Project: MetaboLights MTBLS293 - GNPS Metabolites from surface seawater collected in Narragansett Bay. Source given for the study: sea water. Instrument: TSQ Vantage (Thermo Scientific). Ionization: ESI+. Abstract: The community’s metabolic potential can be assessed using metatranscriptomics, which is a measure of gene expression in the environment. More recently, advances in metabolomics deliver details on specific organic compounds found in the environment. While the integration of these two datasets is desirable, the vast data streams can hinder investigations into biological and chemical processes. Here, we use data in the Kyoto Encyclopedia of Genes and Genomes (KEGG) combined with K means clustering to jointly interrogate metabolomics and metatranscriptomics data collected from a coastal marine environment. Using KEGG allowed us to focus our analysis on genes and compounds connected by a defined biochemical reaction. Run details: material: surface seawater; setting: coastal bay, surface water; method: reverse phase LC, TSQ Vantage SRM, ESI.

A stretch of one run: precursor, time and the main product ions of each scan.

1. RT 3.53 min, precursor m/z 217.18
199.008 (100), 172.987 (77), 154.963 (72), 170.833 (44), 175.067 (28), 127.041 (28), 175.952 (28), 72.962 (26), 156.902 (19), 145.119 (19), 153.026 (14), 173.857 (14), 98.960 (12), 130.099 (11), 178.818 (10), 146.966 (10), 185.000 (9), 143.184 (8), 111.131 (8), 105.068 (6), 120.887 (6), 82.986 (6), 129.104 (6), 172.036 (5), 86.869 (4), 123.032 (4), 184.132 (3), 188.870 (3)

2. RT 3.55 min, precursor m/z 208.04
166.946 (100), 189.968 (50), 191.125 (31), 152.186 (22), 184.884 (21), 163.008 (12), 148.848 (11), 166.007 (10), 165.075 (9), 150.065 (8), 164.117 (5), 145.134 (5), 97.904 (5), 178.221 (5), 161.887 (4), 153.113 (4), 94.981 (4), 90.992 (4), 101.979 (3), 131.879 (3), 173.212 (2), 135.910 (2), 118.025 (2), 177.029 (2)

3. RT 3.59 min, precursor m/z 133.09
114.969 (100), 116.060 (63), 88.021 (22), 96.908 (21), 88.925 (18), 86.968 (9), 111.875 (6), 104.965 (6), 89.934 (3), 91.094 (3), 73.009 (2)

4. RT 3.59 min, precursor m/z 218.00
176.868 (100), 201.060 (74), 199.977 (40), 154.989 (29), 199.070 (20), 171.927 (18), 173.119 (14), 171.040 (13), 176.018 (8), 208.971 (6), 87.003 (6), 159.153 (5), 161.887 (4), 85.071 (4), 105.048 (4), 150.152 (4), 72.981 (4), 143.094 (3), 129.984 (3), 88.036 (3), 97.082 (3), 94.915 (3)

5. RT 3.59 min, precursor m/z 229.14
211.059 (100), 146.915 (29), 128.993 (27), 116.051 (19), 193.108 (17), 187.932 (9), 111.064 (6), 141.170 (5), 171.073 (4), 201.217 (4), 157.113 (3), 187.140 (3), 188.966 (3), 150.991 (3), 99.009 (3), 169.126 (2), 215.224 (2)

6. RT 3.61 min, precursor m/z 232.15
172.984 (100), 84.919 (77), 190.961 (17), 195.833 (5), 200.890 (4), 215.101 (4), 205.196 (3), 144.089 (2), 203.951 (2)

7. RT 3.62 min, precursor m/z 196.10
154.902 (100), 160.806 (33), 178.974 (30), 149.841 (20), 178.135 (19), 153.960 (12), 174.993 (11), 196.097 (8), 167.898 (8), 139.005 (7), 184.158 (6), 122.904 (5), 164.154 (5), 153.074 (5), 95.052 (4), 95.990 (4), 137.967 (4), 80.936 (3), 83.967 (3), 109.079 (3), 169.841 (3), 133.157 (2), 82.986 (2)

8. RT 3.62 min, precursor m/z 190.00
173.048 (100), 148.937 (61), 172.044 (46), 144.930 (19), 143.042 (18), 162.034 (15), 143.849 (12), 171.098 (11), 146.048 (10), 180.826 (7), 147.882 (6), 120.059 (4), 158.153 (4), 100.932 (4), 138.164 (4), 150.028 (4), 92.970 (4), 167.007 (3), 155.121 (2), 163.126 (2), 135.127 (2), 174.197 (2)

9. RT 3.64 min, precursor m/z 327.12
196.990 (100), 309.008 (26), 270.299 (14), 214.911 (9), 281.021 (6), 233.001 (6), 251.098 (5), 295.110 (4), 285.959 (3), 269.277 (3), 240.932 (3)

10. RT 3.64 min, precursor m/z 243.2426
198.183 (100), 225.112 (56), 197.017 (13), 226.162 (11), 215.097 (9), 108.953 (5), 200.153 (5), 201.208 (4), 201.861 (4), 153.906 (4), 199.071 (4), 185.146 (3), 133.156 (3), 180.885 (3), 207.211 (3), 184.024 (2), 173.178 (2), 172.192 (2), 195.066 (2)

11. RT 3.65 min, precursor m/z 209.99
168.821 (100), 192.083 (38), 193.174 (30), 194.136 (20), 183.056 (19), 154.015 (16), 163.932 (14), 167.139 (12), 182.133 (11), 149.150 (9), 150.193 (8), 181.148 (7), 151.108 (6), 173.931 (5), 99.101 (5), 120.984 (5), 97.986 (4), 130.060 (4), 134.977 (4), 133.908 (4), 153.202 (3), 81.920 (3), 165.004 (3), 103.083 (3), 128.948 (3), 195.036 (3), 130.950 (2)

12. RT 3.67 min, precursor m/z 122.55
104.940 (100), 93.954 (14), 90.029 (14), 59.936 (14), 94.908 (13), 88.985 (9), 106.050 (9), 101.928 (7)
